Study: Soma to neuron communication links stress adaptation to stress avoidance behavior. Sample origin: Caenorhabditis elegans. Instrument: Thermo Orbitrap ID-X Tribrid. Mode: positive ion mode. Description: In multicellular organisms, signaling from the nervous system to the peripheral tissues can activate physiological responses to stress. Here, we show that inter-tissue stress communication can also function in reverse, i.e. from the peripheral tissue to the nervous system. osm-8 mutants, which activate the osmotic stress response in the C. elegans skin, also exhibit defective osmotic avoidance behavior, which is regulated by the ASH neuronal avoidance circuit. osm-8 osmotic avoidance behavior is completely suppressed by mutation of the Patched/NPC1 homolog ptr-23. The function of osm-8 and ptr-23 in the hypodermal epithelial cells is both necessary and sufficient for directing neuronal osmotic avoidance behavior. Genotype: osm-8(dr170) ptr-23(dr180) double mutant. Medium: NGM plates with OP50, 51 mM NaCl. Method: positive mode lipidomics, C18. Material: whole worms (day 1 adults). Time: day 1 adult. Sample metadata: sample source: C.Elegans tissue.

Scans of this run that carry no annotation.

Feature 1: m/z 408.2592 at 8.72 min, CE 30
60.983:96 81.515:99 128.879:100

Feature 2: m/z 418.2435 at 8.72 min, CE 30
52.155:51 54.312:54 57.998:57 66.500:61 88.112:100 88.515:61 132.614:58 237.494:62

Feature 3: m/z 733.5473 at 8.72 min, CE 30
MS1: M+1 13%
86.097:5 184.073:100 185.076:36 186.077:28 226.008:3

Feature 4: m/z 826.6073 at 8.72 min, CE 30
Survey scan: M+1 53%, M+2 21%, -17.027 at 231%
146.982:15 184.073:100 624.507:3 645.483:3 646.489:16 770.478:4

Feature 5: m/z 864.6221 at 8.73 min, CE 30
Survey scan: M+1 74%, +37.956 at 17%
132.564:2 184.073:100 192.543:3 193.294:2 288.662:2 806.575:6

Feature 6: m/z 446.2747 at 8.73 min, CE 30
81.008:100 88.113:98 164.087:83 167.081:84 303.003:91

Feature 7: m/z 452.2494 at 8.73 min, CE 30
133.086:96 184.447:100

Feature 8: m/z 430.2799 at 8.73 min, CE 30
75.536:76 88.112:100 104.381:80 145.291:66 215.613:73 219.280:80 395.509:85

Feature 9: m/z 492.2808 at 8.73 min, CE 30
88.112:100 102.128:88 119.981:75 448.289:69

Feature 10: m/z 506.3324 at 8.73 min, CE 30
56.159:100 88.112:99 96.708:99

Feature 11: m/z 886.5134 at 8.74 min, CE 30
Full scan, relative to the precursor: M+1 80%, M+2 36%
119.085:100 133.064:9 184.075:21 185.079:10 350.734:11 427.251:71

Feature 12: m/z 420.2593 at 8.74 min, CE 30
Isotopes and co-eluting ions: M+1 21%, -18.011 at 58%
54.575:100 55.260:93 127.514:81 154.305:82

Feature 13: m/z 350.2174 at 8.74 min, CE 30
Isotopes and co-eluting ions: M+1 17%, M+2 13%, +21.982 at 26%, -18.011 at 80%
61.566:100 135.930:82 142.360:86

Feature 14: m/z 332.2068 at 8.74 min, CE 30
59.101:87 97.521:88 100.685:100 293.598:89 312.577:78

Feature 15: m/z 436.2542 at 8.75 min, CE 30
54.250:37 66.603:34 105.276:40 133.661:44 149.023:100 196.659:39 281.400:41 307.005:40

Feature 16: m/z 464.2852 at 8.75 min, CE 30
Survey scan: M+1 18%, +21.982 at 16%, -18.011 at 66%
60.303:84 104.957:77 172.425:100 233.275:88

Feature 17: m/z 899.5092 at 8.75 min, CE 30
103.861:29 116.971:33 184.073:100 327.202:31 414.457:34 625.629:33 631.486:46 751.089:41 851.077:37

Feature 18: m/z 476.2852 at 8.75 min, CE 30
77.414:83 84.100:77 101.214:84 115.785:78 161.218:90 198.084:84 443.113:100

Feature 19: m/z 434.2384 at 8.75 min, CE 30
92.527:83 233.876:78 253.402:98 342.264:100

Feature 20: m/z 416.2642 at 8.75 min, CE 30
68.905:79 120.487:94 147.249:81 149.690:100 188.662:90 244.632:81

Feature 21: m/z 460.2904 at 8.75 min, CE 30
156.122:100 189.985:94 191.214:88 261.785:94

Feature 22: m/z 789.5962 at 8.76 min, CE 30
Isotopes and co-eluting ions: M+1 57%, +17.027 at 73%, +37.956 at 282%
86.097:18 146.982:36 184.073:100 185.076:13 374.014:12 503.857:12 585.488:15 607.471:44

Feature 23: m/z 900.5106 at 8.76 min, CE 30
102.091:57 123.117:67 132.100:39 166.159:54 184.073:91 202.107:100 517.136:42

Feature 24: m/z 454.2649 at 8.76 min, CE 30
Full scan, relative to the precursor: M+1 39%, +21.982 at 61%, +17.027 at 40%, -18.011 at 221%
112.861:91 145.157:82 211.805:89 215.822:93 216.936:100 358.745:97 367.411:98

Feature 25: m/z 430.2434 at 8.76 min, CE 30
88.112:100 201.182:87 247.893:87 264.113:82

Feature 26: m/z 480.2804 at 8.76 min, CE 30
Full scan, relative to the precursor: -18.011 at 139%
63.510:92 69.152:98 111.372:86 122.523:99 152.207:96 166.841:98 189.931:98 223.534:100 354.481:98 414.892:97

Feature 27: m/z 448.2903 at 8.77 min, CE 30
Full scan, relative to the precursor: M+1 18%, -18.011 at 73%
88.112:75 98.004:100 132.906:68 253.917:90 275.005:73

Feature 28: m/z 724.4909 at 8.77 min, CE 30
95.086:51 119.144:45 196.032:51 297.243:89 299.258:82 583.469:100

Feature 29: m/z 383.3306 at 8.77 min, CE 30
129.354:18 383.331:100

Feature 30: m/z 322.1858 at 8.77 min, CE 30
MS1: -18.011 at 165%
58.454:67 65.321:100 85.553:78 87.847:75 108.811:74 271.757:76 288.889:88
